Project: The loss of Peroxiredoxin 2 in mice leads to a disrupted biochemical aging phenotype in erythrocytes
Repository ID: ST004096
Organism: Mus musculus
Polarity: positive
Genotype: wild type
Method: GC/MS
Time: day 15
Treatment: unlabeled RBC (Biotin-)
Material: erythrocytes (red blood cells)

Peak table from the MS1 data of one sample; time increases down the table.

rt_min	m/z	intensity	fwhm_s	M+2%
16.87	314.9	6.3e4	1	-
16.88	135.1	1.1e5	6	-
16.88	146.4	1.1e5	3	-
16.88	340.6	1.3e5	2	-
16.88	96.4	7.4e4	2	-
16.88	295.1	6.1e4	4	-
16.88	283.3	1.4e5	3	-
16.88	266.2	9.2e4	3	-
16.88	429.7	8.2e4	2	-
16.89	279.8	6.5e4	4	-
16.89	428.3	6.3e4	1	-
16.89	204.9	1.3e5	1	-
16.89	146.0	6.2e4	4	-
16.90	431.1	8.4e4	1	-
16.90	328.1	6.1e4	1	-
16.90	145.4	6.0e4	5	-
16.91	221.0	1.8e5	2	-
16.91	204.4	7.5e4	1	-
16.91	343.4	6.4e4	2	-
16.91	132.1	6.1e4	1	-
16.91	355.1	1.6e5	2	-
16.92	280.2	1.6e5	3	-
16.92	194.0	7.5e4	3	-
16.92	293.2	6.7e4	1	-
16.92	85.1	6.2e4	2	-
16.92	177.0	1.1e5	4	-
16.92	415.2	8.3e4	2	-
16.92	192.1	1.2e5	20	-
16.92	342.9	1.2e5	1	-
16.93	210.1	7.1e4	9	-
16.93	400.4	6.6e4	1	-
16.94	268.2	7.9e4	2	-
16.94	356.1	7.5e4	4	-
16.94	223.0	6.9e4	1	-
16.94	134.1	6.6e4	7	-
16.94	179.1	7.9e4	1	-
16.95	269.1	8.6e4	2	-
16.95	354.7	6.7e4	2	-
16.95	280.5	1.2e5	2	-
16.95	343.1	1.1e5	2	-
16.95	251.1	6.2e4	3	-
16.96	253.1	7.7e4	4	-
16.96	327.3	6.9e4	1	-
16.97	328.1	7.6e4	3	-
16.97	72.4	1.8e5	2	-
16.97	279.2	7.5e4	2	-
16.97	194.2	6.8e4	3	-
16.98	205.3	1.1e5	2	-
16.98	144.7	6.2e4	2	-
16.98	327.0	1.8e5	2	-
16.98	354.9	1.3e5	2	-
16.98	239.2	6.4e4	4	-
17.00	179.1	8.5e4	1	-
17.00	115.1	6.1e4	2	-
17.00	145.2	6.1e4	1	-
17.00	77.1	1.0e5	3	-
17.00	146.3	8.3e4	4	-
17.00	149.1	7.5e4	7	-
17.00	353.3	6.2e4	1	-
17.00	339.7	6.0e4	3	-
17.01	197.1	7.2e4	3	-
17.01	428.6	7.1e4	2	-
17.02	280.6	2.2e5	1	-
17.02	430.1	7.6e4	2	-
17.02	356.1	7.1e4	4	-
17.02	205.6	1.6e5	2	-
17.02	210.1	6.4e4	1	-
17.03	72.3	2.0e5	1	-
17.03	204.1	7.4e4	1	-
17.04	415.2	9.1e4	4	-
17.04	428.5	6.2e4	1	-
17.04	210.1	1.0e5	1	-
17.04	326.2	9.7e4	2	-
17.04	339.2	7.5e4	2	-
17.04	132.1	6.1e4	5	-
17.05	341.7	1.5e5	2	-
17.05	96.0	1.9e5	7	-
17.05	414.3	6.7e4	1	-
17.06	355.0	1.1e5	1	-
17.06	340.3	7.6e4	3	-
17.06	222.2	6.0e4	2	-
17.06	205.1	1.3e5	5	-
17.07	149.7	6.5e4	1	-
17.07	193.3	1.7e5	3	-
17.07	267.2	1.4e5	1	-
17.07	192.2	1.2e5	4	-
17.07	325.6	6.0e4	1	-
17.07	146.7	2.1e5	3	-
17.08	132.5	8.7e4	3	-
17.08	339.9	7.8e4	2	-
17.09	268.1	7.6e4	3	-
17.09	163.0	7.0e4	4	-
17.09	326.6	1.3e5	5	-
17.09	429.1	1.8e5	5	-
17.09	134.1	6.8e4	5	-
17.10	340.6	2.0e5	2	-
17.10	146.2	7.8e4	2	-
17.10	190.3	7.3e4	3	-
17.11	279.5	7.8e4	6	-
17.11	356.1	7.1e4	2	-
17.11	118.7	1.1e5	1	-
17.11	78.0	6.4e4	1	-
17.12	72.3	2.1e5	3	-
17.12	192.7	1.1e5	2	-
17.12	76.6	6.2e4	3	-
17.12	357.2	6.3e4	2	-
17.12	131.2	6.2e4	4	-
17.12	59.1	8.5e4	7	-
17.13	340.4	1.3e5	4	-
17.14	342.1	1.8e5	6	-
17.14	132.2	6.7e4	2	-
17.14	311.3	6.1e4	2	-
17.14	195.2	7.3e4	1	-
17.15	269.3	7.0e4	1	-
17.15	102.8	6.8e4	3	-
17.15	324.6	8.0e4	1	-
17.16	55.1	7.9e4	3	-
17.16	197.2	7.2e4	3	-
17.16	221.2	1.8e5	2	-
17.16	71.9	7.8e4	4	-
17.16	266.2	7.6e4	8	-
17.16	77.1	7.6e4	1	-
17.17	430.2	6.4e4	5	-
17.17	219.2	6.1e4	1	-
17.17	280.2	1.4e5	4	-
17.18	135.2	1.0e5	1	-
17.18	163.2	6.6e4	1	-
17.19	326.3	1.3e5	1	-
17.19	59.2	7.1e4	2	-
17.19	96.8	1.2e5	2	-
17.19	266.6	8.1e4	3	-
17.19	401.0	6.0e4	5	-
17.19	269.1	6.3e4	2	-
17.20	197.2	6.8e4	3	-
17.20	204.6	6.1e4	1	-
17.20	95.4	7.2e4	1	-
17.21	249.1	1.1e5	4	-
17.21	280.5	8.9e4	2	-
17.21	251.1	8.8e4	1	-
17.21	115.0	7.6e4	1	-
17.21	133.4	8.3e4	2	-
17.21	268.2	7.7e4	1	-
17.21	295.1	6.9e4	3	-
17.22	343.1	1.9e5	4	-
17.22	416.1	7.7e4	1	-
17.22	119.1	1.2e5	1	-
17.22	146.1	8.1e4	3	-
17.22	204.2	7.2e4	2	-
17.23	429.7	7.9e4	2	-
17.23	176.3	6.7e4	2	-
17.23	325.9	6.7e4	3	-
17.23	204.9	1.3e5	2	-
17.23	132.4	9.3e4	1	-
17.24	117.1	9.1e4	1	-
17.24	195.0	6.0e4	4	-
17.24	279.9	8.2e4	4	-
17.26	96.5	8.8e4	2	-
17.26	329.4	6.9e4	1	-
17.27	71.0	6.0e4	3	-
17.27	146.2	1.1e5	3	-
17.27	103.0	6.5e4	3	-
17.28	145.8	6.3e4	2	-
17.28	135.1	1.0e5	6	-
17.28	134.3	9.1e4	1	-
17.28	431.1	7.3e4	5	-
17.28	115.1	6.8e4	2	-
17.29	204.4	9.1e4	3	-
17.29	220.3	6.0e4	1	-
17.29	130.8	7.0e4	3	-
17.29	315.1	6.1e4	2	-
17.30	149.1	1.0e5	12	-
17.30	179.2	6.3e4	2	-
17.30	356.1	7.8e4	3	-
17.30	102.2	6.6e4	1	-
17.30	327.6	6.5e4	2	-
17.30	339.1	6.2e4	2	-
17.31	223.2	6.8e4	3	-
17.31	284.1	6.8e4	3	-
17.31	145.3	6.0e4	2	-
17.32	325.1	1.5e5	3	-
17.32	197.2	9.1e4	3	-
17.32	119.0	9.1e4	2	-
17.32	265.1	1.6e5	2	-
17.32	190.4	8.4e4	3	-
17.33	417.1	6.1e4	1	-
17.34	102.9	6.5e4	2	-
17.34	210.1	7.2e4	2	-
17.34	146.5	9.9e4	2	-
17.34	401.0	9.3e4	1	-
17.35	266.2	9.3e4	1	-
17.35	55.1	7.2e4	3	-
17.35	429.1	1.9e5	13	-
17.35	117.0	8.7e4	2	-
17.35	295.3	7.7e4	1	-
17.35	163.0	6.0e4	3	-
17.36	205.7	1.4e5	3	-
17.36	69.0	6.0e4	1	-
17.36	118.7	8.9e4	3	-
17.36	222.2	6.0e4	9	-
17.37	326.5	1.1e5	3	-
